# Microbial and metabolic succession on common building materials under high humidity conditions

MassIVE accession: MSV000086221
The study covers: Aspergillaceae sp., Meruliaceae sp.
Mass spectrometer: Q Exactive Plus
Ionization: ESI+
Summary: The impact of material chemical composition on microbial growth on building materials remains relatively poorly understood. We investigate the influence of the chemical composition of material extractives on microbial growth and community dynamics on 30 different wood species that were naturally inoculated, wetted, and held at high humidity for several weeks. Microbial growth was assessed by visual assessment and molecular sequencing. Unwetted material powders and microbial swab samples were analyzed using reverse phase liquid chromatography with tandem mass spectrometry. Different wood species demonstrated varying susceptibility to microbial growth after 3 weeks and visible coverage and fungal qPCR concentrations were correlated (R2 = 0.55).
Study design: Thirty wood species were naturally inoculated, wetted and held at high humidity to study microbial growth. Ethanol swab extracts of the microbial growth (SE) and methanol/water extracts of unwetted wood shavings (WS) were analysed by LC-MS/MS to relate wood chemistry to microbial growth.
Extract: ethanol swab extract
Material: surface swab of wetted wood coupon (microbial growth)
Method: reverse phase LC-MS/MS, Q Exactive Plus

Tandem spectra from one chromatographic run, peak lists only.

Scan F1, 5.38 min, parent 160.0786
#peak_mz	Relative intensity (%)
55.9345	4
56.9424	10
72.9370	16
74.0418	4
75.0259	16
92.0524	17
95.0855	3
96.9607	4
97.9686	30
101.0593	3
113.9634	100
117.0695	2
117.9344	2
118.0316	26
118.1226	3
127.9790	5
128.9505	3
133.0646	14
136.0421	5
141.9582	12

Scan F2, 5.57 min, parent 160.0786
#peak_mz	Relative intensity (%)
55.9346	4
56.9425	7
72.9370	15
74.0420	4
75.0260	17
90.9475	2
92.0524	14
96.9608	3
97.9686	25
113.9635	100
117.0702	2
118.0317	24
127.9792	5
128.9506	3
133.0646	10
136.0424	4
141.9586	12

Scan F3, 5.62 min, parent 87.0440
#peak_mz	Relative intensity (%)
56.9650	100
61.0073	12
69.0335	3
70.0124	15
70.0651	31
70.9802	2
72.9369	2
79.0176	4
87.0439	52

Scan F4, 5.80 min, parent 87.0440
#peak_mz	Relative intensity (%)
55.9859	2
56.9650	100
61.0074	5
66.9083	2
69.0334	5
70.0125	6
70.0651	39
70.9801	3
87.0439	75

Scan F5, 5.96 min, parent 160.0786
#peak_mz	Relative intensity (%)
55.9346	5
56.9424	8
72.9370	13
74.0418	3
75.0260	15
90.9474	2
92.0524	13
95.0856	4
96.9606	4
97.9686	23
113.9635	100
114.9654	2
117.9346	2
118.0317	23
127.9788	5
128.9507	4
133.0647	9
136.0424	4
141.9585	12

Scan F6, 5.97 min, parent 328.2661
#peak_mz	Relative intensity (%)
55.9501	3
63.0400	3
71.8830	3
75.0260	55
87.0180	3
98.9840	100
113.9068	4
117.0727	5
130.8372	4
286.2197	8

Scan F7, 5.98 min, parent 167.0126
#peak_mz	Relative intensity (%)
59.0491	4
73.0647	10
84.9596	100
85.9451	3
105.0333	3
105.9626	13
107.0854	4
108.9611	4
111.0202	9
121.1008	4
124.9565	7
125.9858	5
126.9716	5
142.9666	6
149.0230	8
149.0440	6
149.0959	3
149.9529	3

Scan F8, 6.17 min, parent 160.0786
#peak_mz	Relative intensity (%)
55.9346	4
56.9423	7
72.9370	16
74.0421	4
75.0260	20
90.9476	3
92.0524	15
95.0854	2
96.9607	4
97.9686	24
101.0595	2
113.9635	100
114.9653	3
117.0700	4
118.0316	28
127.9787	4
128.9507	4
133.0645	12
136.0419	5
141.9584	11

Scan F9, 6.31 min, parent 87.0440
#peak_mz	Relative intensity (%)
56.9650	100
61.0072	11
63.9301	2
69.0331	4
70.0123	9
70.0651	40
70.9803	3
72.9371	2
79.0178	2
87.0439	59

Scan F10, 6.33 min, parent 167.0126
#peak_mz	Relative intensity (%)
59.0492	2
73.0648	10
84.9596	100
85.9452	3
103.9555	3
105.0332	5
105.9629	12
107.0853	4
108.9613	4
111.0207	6
121.1006	3
124.9562	4
125.9640	3
125.9859	4
126.9551	3
126.9716	5
142.9666	7
149.0232	10
149.0437	5
149.9527	4

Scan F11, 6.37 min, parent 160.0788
#peak_mz	Relative intensity (%)
55.9347	4
56.9425	8
72.9371	16
74.0419	4
75.0260	24
92.0525	19
96.9611	5
97.9687	27
113.9636	100
117.0704	4
117.9595	3
118.0318	39
127.9793	7
128.9509	4
133.0646	13
136.0427	5
141.9585	11

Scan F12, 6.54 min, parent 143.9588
#peak_mz	Relative intensity (%)
55.0543	5
69.0697	3
81.0697	4
83.0853	3
84.9596	100
85.0282	3
85.9454	4
97.1011	5
102.0130	4
103.9556	8
104.0085	12
121.9656	3
122.0190	10
126.9718	4

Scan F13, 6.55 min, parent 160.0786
#peak_mz	Relative intensity (%)
55.9346	4
56.9424	10
72.9371	16
74.0420	5
75.0260	26
92.0525	21
96.9608	3
97.9688	24
101.0596	2
113.9636	100
114.9644	3
117.0704	3
117.9344	3
117.9593	2
118.0318	41
119.0314	2
127.9793	6
128.9506	4
133.0647	14
136.0423	7
141.9585	12

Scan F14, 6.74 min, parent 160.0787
#peak_mz	Relative intensity (%)
55.9345	4
56.9425	8
72.9371	16
74.0420	5
75.0260	29
92.0525	25
96.9610	4
97.9687	24
113.9636	100
117.0705	4
118.0318	44
127.9791	5
128.9509	3
133.0647	16
136.0426	8
141.9587	10

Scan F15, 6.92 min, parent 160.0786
#peak_mz	Relative intensity (%)
55.9346	6
56.9424	9
72.9370	15
74.0419	7
75.0260	31
92.0525	26
93.0365	2
96.9607	5
97.9686	25
113.9635	100
117.0704	4
117.9345	4
118.0317	44
127.9790	5
128.9506	6
133.0645	12
136.0421	8
141.9584	12

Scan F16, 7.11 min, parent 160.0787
#peak_mz	Relative intensity (%)
55.9345	6
56.9424	9
72.9370	14
74.0419	7
75.0259	40
92.0524	31
96.9608	6
97.9686	22
113.9634	100
114.9644	3
117.0711	3
117.9594	4
118.0316	64
119.0315	3
127.9791	6
128.9503	5
133.0646	14
136.0422	11
141.9584	12

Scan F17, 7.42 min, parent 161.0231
#peak_mz	Relative intensity (%)
56.9424	4
72.9369	10
74.0419	14
75.0260	74
76.0256	4
84.9596	66
92.0524	63
93.0366	4
93.0518	4
97.9686	14
98.9612	8
99.9688	17
101.0596	4
113.9636	72
115.9637	4
117.0699	10
117.9798	5
118.0317	100
125.9860	5
133.0646	53
136.0420	18
141.9585	7

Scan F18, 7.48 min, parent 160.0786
#peak_mz	Relative intensity (%)
55.9345	5
56.9424	7
72.9370	14
74.0419	13
75.0259	62
76.0254	3
92.0524	52
93.0365	4
96.9607	4
97.9686	26
113.9635	87
117.0719	5
117.9343	3
117.9591	5
118.0316	100
119.0306	2
127.9791	4
128.9505	5
133.0645	17
136.0422	17
141.9585	9
160.0782	5

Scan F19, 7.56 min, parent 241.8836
#peak_mz	Relative intensity (%)
53.0268	2
56.8910	2
58.9609	2
69.0335	5
78.0166	3
80.9789	2
97.9687	4
103.0750	2
113.9629	3
141.9586	22
159.9450	3
200.2006	3
224.0551	100
225.0584	18

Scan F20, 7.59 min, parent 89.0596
#peak_mz	Relative intensity (%)
56.9651	53
61.0286	100
70.0651	41
72.0444	75
72.0807	34
89.0596	31

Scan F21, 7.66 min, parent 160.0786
#peak_mz	Relative intensity (%)
55.9345	4
56.9423	8
72.9370	13
74.0419	15
75.0259	63
92.0524	53
93.0363	4
96.9607	7
97.9686	21
106.0319	4
113.9634	83
114.9641	2
117.0708	5
117.9593	4
118.0316	100
119.0304	3
127.9790	7
128.9507	7
133.0644	19
136.0421	19
141.9582	10
160.0780	4

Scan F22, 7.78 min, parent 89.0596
#peak_mz	Relative intensity (%)
56.9650	55
61.0286	100
70.0651	54
72.0443	63
72.0807	39
89.0598	19

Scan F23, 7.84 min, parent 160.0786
#peak_mz	Relative intensity (%)
55.9346	6
56.9424	6
72.9370	15
74.0419	12
75.0259	70
89.0415	3
92.0524	55
93.0366	6
96.9608	6
97.9686	20
113.9635	90
117.0706	5
117.9346	4
118.0316	100
119.9570	3
127.9793	5
128.9506	5
131.9743	3
133.0645	17
136.0421	19
141.9583	11
160.0784	4

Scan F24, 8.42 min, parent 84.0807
#peak_mz	Relative intensity (%)
56.0495	36
84.0806	100

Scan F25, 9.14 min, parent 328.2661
#peak_mz	Relative intensity (%)
60.9698	3
62.9504	3
75.0259	52
98.9840	100
99.0239	3
157.0837	16

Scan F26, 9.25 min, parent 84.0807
#peak_mz	Relative intensity (%)
55.0543	27
84.0806	100

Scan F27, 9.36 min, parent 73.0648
#peak_mz	Relative intensity (%)
55.0545	11
73.0648	100

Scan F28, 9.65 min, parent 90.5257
#peak_mz	Relative intensity (%)
56.9648	69
65.0386	28
72.0808	100

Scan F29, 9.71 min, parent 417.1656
#peak_mz	Relative intensity (%)
126.0547	21
129.0857	5
186.2216	22
200.1076	8
242.1172	21
244.0957	24
257.8025	6
280.7211	6
286.1071	100
287.1100	5
304.1185	7

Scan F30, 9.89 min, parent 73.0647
#peak_mz	Relative intensity (%)
50.2172	19
73.0645	100

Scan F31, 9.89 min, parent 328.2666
#peak_mz	Relative intensity (%)
75.0260	100
98.9841	82
117.0724	7
278.1464	6
286.2189	10
304.2308	10
310.0247	5

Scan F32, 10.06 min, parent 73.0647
#peak_mz	Relative intensity (%)
71.2565	14
73.0647	100

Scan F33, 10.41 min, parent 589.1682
#peak_mz	Relative intensity (%)
69.0331	3
125.0230	100
127.0272	2
135.1335	2
163.0628	14
178.0497	6
201.0926	3
202.1705	3
229.0850	36
230.0805	47
231.0652	4
254.1167	20
270.1117	31
298.1068	19
322.1197	3
398.1399	3
414.0768	4
458.1596	6
464.5036	3

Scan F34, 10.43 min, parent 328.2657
#peak_mz	Relative intensity (%)
75.0260	100
93.0365	10
98.9840	42
117.0728	11
286.2189	14
304.2310	2

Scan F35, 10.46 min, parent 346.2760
#peak_mz	Relative intensity (%)
75.0259	100
76.0254	2
89.0415	4
93.0364	9
117.0727	14
230.2112	4
242.2290	4
286.2189	58
287.2215	8
304.2294	25
305.2318	3

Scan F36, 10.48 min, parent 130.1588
#peak_mz	Relative intensity (%)
68.9934	4
72.9370	5
77.9986	12
82.9964	3
87.0039	9
89.0595	6
111.9682	4
112.9666	13
113.9635	100
114.9657	3
127.9791	8
130.1589	5

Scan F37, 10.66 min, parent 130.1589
#peak_mz	Relative intensity (%)
68.9934	3
72.9370	5
77.9986	12
82.9964	3
87.0039	8
89.0595	5
111.9681	4
112.9665	15
113.9635	100
114.9653	3
127.9791	7
130.1588	4

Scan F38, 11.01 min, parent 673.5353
#peak_mz	Relative intensity (%)
75.0259	100
93.0364	7
117.0729	31
145.8242	2
286.2182	21
304.2296	10
328.2650	10
533.3692	2

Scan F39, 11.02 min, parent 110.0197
#peak_mz	Relative intensity (%)
67.0541	25
68.9933	15
71.9400	15
72.9368	76
77.9986	100
78.9984	20
82.9965	27
87.0038	55
88.0035	20

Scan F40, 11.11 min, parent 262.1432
#peak_mz	Relative intensity (%)
62.0569	3
75.0259	50
93.0364	5
113.9640	4
161.0963	14
221.1175	13
258.1507	14
262.1431	100

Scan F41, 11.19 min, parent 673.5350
#peak_mz	Relative intensity (%)
75.0260	100
93.0364	8
117.0727	25
286.2184	19
304.2299	9
328.2667	10

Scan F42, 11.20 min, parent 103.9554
#peak_mz	Relative intensity (%)
60.0443	41
60.0809	100
79.0531	22
80.0601	22

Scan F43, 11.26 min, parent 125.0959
#peak_mz	Relative intensity (%)
111.0205	100
125.0973	57

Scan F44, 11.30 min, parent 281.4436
#peak_mz	Relative intensity (%)
57.0700	2
149.0231	82
150.0264	100
151.0281	60

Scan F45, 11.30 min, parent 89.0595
#peak_mz	Relative intensity (%)
61.0284	22
70.0650	88
72.0441	100
72.0807	38

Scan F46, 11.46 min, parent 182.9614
#peak_mz	Relative intensity (%)
69.0447	29
75.0260	35
99.9691	7
103.9554	9
117.9796	6
143.0634	62
167.0997	100
168.1026	5
169.0796	9

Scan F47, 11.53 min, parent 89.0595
#peak_mz	Relative intensity (%)
70.0649	74
72.0443	100
72.0807	26

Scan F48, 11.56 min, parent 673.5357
#peak_mz	Relative intensity (%)
75.0260	100
93.0364	6
117.0728	32
286.2189	18
304.2300	10
328.2665	10

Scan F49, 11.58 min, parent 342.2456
#peak_mz	Relative intensity (%)
65.9573	7
75.0260	100
105.0330	9
117.0725	11
163.0752	11
301.1404	54

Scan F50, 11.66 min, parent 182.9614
#peak_mz	Relative intensity (%)
69.0447	32
75.0260	35
99.9688	3
103.9556	4
114.9561	2
143.0632	63
144.0659	3
167.0996	100
168.1020	2
169.0789	9

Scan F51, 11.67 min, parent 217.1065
#peak_mz	Relative intensity (%)
55.0544	5
56.9566	3
83.0488	17
101.0596	4
111.0442	30
155.0699	70
173.0806	61
178.8958	4
217.1051	100

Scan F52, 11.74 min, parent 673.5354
#peak_mz	Relative intensity (%)
75.0260	100
93.0362	6
117.0729	33
286.2194	22
304.2294	9
328.2650	9

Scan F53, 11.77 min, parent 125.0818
#peak_mz	Relative intensity (%)
93.0718	17
125.0824	100

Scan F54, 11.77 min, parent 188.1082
#peak_mz	Relative intensity (%)
69.0447	100
75.0259	42
105.9533	10
106.9045	10
145.0592	26
173.0833	11
188.1065	27

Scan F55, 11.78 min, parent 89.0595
#peak_mz	Relative intensity (%)
70.0650	85
72.0442	100
72.0808	70
80.9187	56

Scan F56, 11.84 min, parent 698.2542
#peak_mz	Relative intensity (%)
53.0513	2
73.0466	15
110.8477	3
142.9201	3
149.0450	42
167.0551	4
209.0118	7
221.0842	100
222.0849	3
225.0426	45
227.0231	14
239.0944	18
281.0512	31
295.1032	7
297.1504	3
299.0620	13
370.1240	3
456.3382	3
524.7077	4
527.9832	3

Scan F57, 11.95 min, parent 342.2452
#peak_mz	Relative intensity (%)
75.0259	100
117.0728	14
163.0749	7
301.1414	52
321.9888	6

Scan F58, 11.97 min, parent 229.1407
#peak_mz	Relative intensity (%)
64.9661	4
187.2248	16
188.2278	4
197.1253	4
229.1408	100

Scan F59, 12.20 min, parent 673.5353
#peak_mz	Relative intensity (%)
75.0260	100
93.0365	6
117.0730	32
286.2191	19
304.2309	8
328.2643	11

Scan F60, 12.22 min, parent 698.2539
#peak_mz	Relative intensity (%)
53.0308	2
73.0469	17
88.0547	2
141.9436	3
149.0447	52
207.0329	4
209.0122	12
221.0842	100
222.0863	5
225.0428	60
226.0436	3
227.0230	12
239.0946	22
281.0507	36
282.0511	3
295.1026	13
299.0620	13
368.2596	25
398.0050	3
422.4248	3
465.8291	3
